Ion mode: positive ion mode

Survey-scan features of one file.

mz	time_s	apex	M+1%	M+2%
327.063	295	3.4e1	-	-
732.069	295	3.3e1	-	-
871.326	295	2.8e1	-	-
484.972	295	2.6e1	-	-
207.410	295	2.5e1	-	-
217.109	295	2.4e1	-	-
741.074	295	1.0e2	-	-
209.066	295	6.3e1	-	-
142.987	295	3.4e1	-	-
571.022	296	9.0e1	-	-
119.051	296	9.3e1	-	-
458.985	296	3.5e1	-	-
237.963	296	3.2e1	-	-
194.026	296	3.1e1	-	-
573.020	296	3.0e1	-	-
118.067	296	2.6e1	-	-
206.985	297	9.7e1	-	-
200.014	297	9.0e1	-	-
235.964	297	6.8e1	-	-
277.955	297	5.9e1	-	-
322.952	297	5.9e1	-	-
146.994	297	5.4e1	-	-
234.966	297	4.6e1	-	-
294.953	297	3.8e1	-	-
191.075	297	3.4e1	-	-
236.953	297	2.9e1	-	-
271.927	297	2.9e1	-	-
147.994	297	2.7e1	-	-
283.937	297	6.6e1	-	-
163.948	297	6.4e1	-	-
186.978	297	6.2e1	-	-
137.992	297	5.3e1	-	-
285.933	298	5.5e1	-	-
177.052	298	7.9e1	-	-
116.967	298	3.5e1	-	-
119.958	298	2.9e1	-	-
366.993	298	2.7e1	-	-
563.064	299	4.2e1	-	-
108.515	299	2.7e1	-	-
229.138	299	2.5e1	-	-
149.933	300	5.6e1	-	-
124.956	300	2.4e1	-	-
114.959	301	4.7e1	-	-
178.990	301	5.2e1	-	-
128.951	302	4.9e1	-	-
382.837	303	2.6e1	-	-
156.986	303	2.5e1	-	-
474.035	304	4.1e1	-	-
515.056	304	3.5e1	-	-
383.835	304	2.4e1	-	-
116.967	305	2.6e1	-	-
350.112	306	8.9e1	-	-
114.955	306	4.5e1	-	-
160.042	306	3.1e1	-	-
512.157	306	5.1e1	-	-
140.991	307	9.4e1	-	-
141.984	308	3.5e1	-	-
186.976	308	8.5e1	-	-
114.960	309	4.6e1	-	-
135.969	309	3.6e1	-	-
182.961	310	6.5e1	-	-
178.987	310	5.6e1	-	-
297.079	311	3.8e1	-	-
231.971	311	3.0e1	-	-
105.034	311	2.4e1	-	-
147.935	312	7.2e1	-	-
112.955	313	2.3e1	-	-
142.988	313	4.2e1	-	-
178.989	314	4.6e1	-	-
512.148	314	5.1e1	-	-
126.968	315	2.6e1	-	-
126.964	315	2.9e1	-	-
382.837	315	2.9e1	-	-
335.058	315	2.6e1	-	-
481.184	315	2.6e1	-	-
116.964	316	3.4e1	-	-
187.925	316	2.6e1	-	-
114.959	316	4.0e1	-	-
108.961	316	2.7e1	-	-
297.075	318	4.5e1	-	-
162.987	318	4.1e1	-	-
185.115	318	3.7e1	-	-
283.007	318	3.1e1	-	-
149.019	318	3.1e1	-	-
106.907	319	2.4e1	-	-
178.990	320	4.8e1	-	-
114.956	321	3.3e1	-	-
575.171	322	3.8e1	-	-
111.518	322	2.6e1	-	-
159.067	323	2.6e1	-	-
126.968	325	3.2e1	-	-
179.067	325	2.4e1	-	-
178.988	326	5.6e1	-	-
133.974	326	4.7e1	-	-
114.960	326	4.6e1	-	-
130.966	326	4.3e1	-	-
156.990	326	2.5e1	-	-
383.835	326	2.4e1	-	-
297.080	327	4.2e1	-	-
119.957	328	3.1e1	-	-
147.932	329	8.2e1	-	-
207.146	329	2.4e1	-	-
133.977	331	3.5e1	-	-
313.895	332	3.2e1	-	-
130.065	332	5.2e1	-	-
281.047	332	2.4e1	-	-
128.950	333	4.8e1	-	-
139.986	334	7.9e1	-	-
142.985	334	4.0e1	-	-
140.952	334	1.0e2	-	-
102.090	334	2.4e1	-	-
114.957	335	3.6e1	-	-
100.957	335	3.4e1	-	-
149.020	335	3.6e1	-	-
745.251	336	5.3e1	-	-
133.930	336	3.1e1	-	-
380.842	337	2.4e1	-	-
174.954	337	2.4e1	-	-
140.989	337	9.8e1	-	-
202.125	337	6.5e1	-	-
149.988	337	2.3e1	-	-
689.242	338	7.4e1	36	-
387.137	338	3.1e1	-	-
158.001	338	2.6e1	-	-
207.156	339	7.6e1	-	-
229.139	339	6.4e1	-	-
178.989	339	5.1e1	-	-
124.958	339	3.0e1	-	-
119.958	340	3.2e1	-	-
665.269	341	6.8e1	55	-
128.954	341	4.0e1	-	-
116.966	341	2.8e1	-	-
177.052	342	4.7e1	-	-
142.990	342	3.8e1	-	-
297.078	342	3.3e1	-	-
809.317	343	8.7e1	49	-
119.955	343	2.4e1	-	-
141.956	344	8.4e1	-	-
114.960	344	4.9e1	-	-
116.969	344	2.4e1	-	-
128.951	345	4.2e1	-	-
139.988	345	7.0e1	-	-
113.963	346	9.3e1	-	-
171.146	347	3.0e1	-	-
124.960	347	2.6e1	-	-
149.934	349	6.2e1	-	-
241.195	349	8.8e1	21	-
100.958	349	3.3e1	-	-
128.053	349	3.2e1	-	-
126.969	349	2.6e1	-	-
111.518	350	2.6e1	-	-
299.945	350	2.5e1	-	-
153.958	350	2.4e1	-	-
126.965	350	2.5e1	-	-
149.022	351	4.4e1	-	-
341.134	352	6.6e1	-	-
142.989	352	3.4e1	-	-
358.135	352	8.0e1	-	-
342.139	352	2.5e1	-	-
340.121	352	2.4e1	-	-
186.970	353	9.2e1	-	-
311.125	353	4.5e1	-	-
142.992	354	3.5e1	-	-
108.960	355	3.1e1	-	-
133.932	355	2.8e1	-	-
667.248	356	4.8e1	-	-
147.932	356	6.5e1	-	-
591.283	356	3.8e1	-	-
142.987	357	5.1e1	-	-
187.921	357	2.7e1	-	-
547.050	358	8.0e1	-	-
178.988	358	5.9e1	-	-
586.078	358	8.5e1	-	-
543.055	358	3.0e1	-	-
102.089	358	2.5e1	-	-
231.970	359	5.4e1	-	-
108.514	359	2.9e1	-	-
186.978	359	7.6e1	-	-
458.111	359	3.4e1	-	-
185.984	360	2.6e1	-	-
142.990	360	3.7e1	-	-
141.957	362	7.6e1	-	-
147.934	362	7.4e1	-	-
135.970	362	2.7e1	-	-
182.960	362	6.3e1	-	-
297.075	362	2.6e1	-	-
135.927	363	2.4e1	-	-
663.259	363	2.4e1	-	-
116.963	364	2.7e1	-	-
124.963	364	2.6e1	-	-
114.957	365	4.8e1	-	-
126.969	365	2.5e1	-	-
567.218	366	2.6e1	-	-
126.963	366	2.6e1	-	-
187.924	366	2.6e1	-	-
677.283	366	2.4e1	-	-
102.092	368	2.4e1	-	-
113.962	368	7.2e1	-	-
147.931	369	7.5e1	-	-
297.078	369	3.5e1	-	-
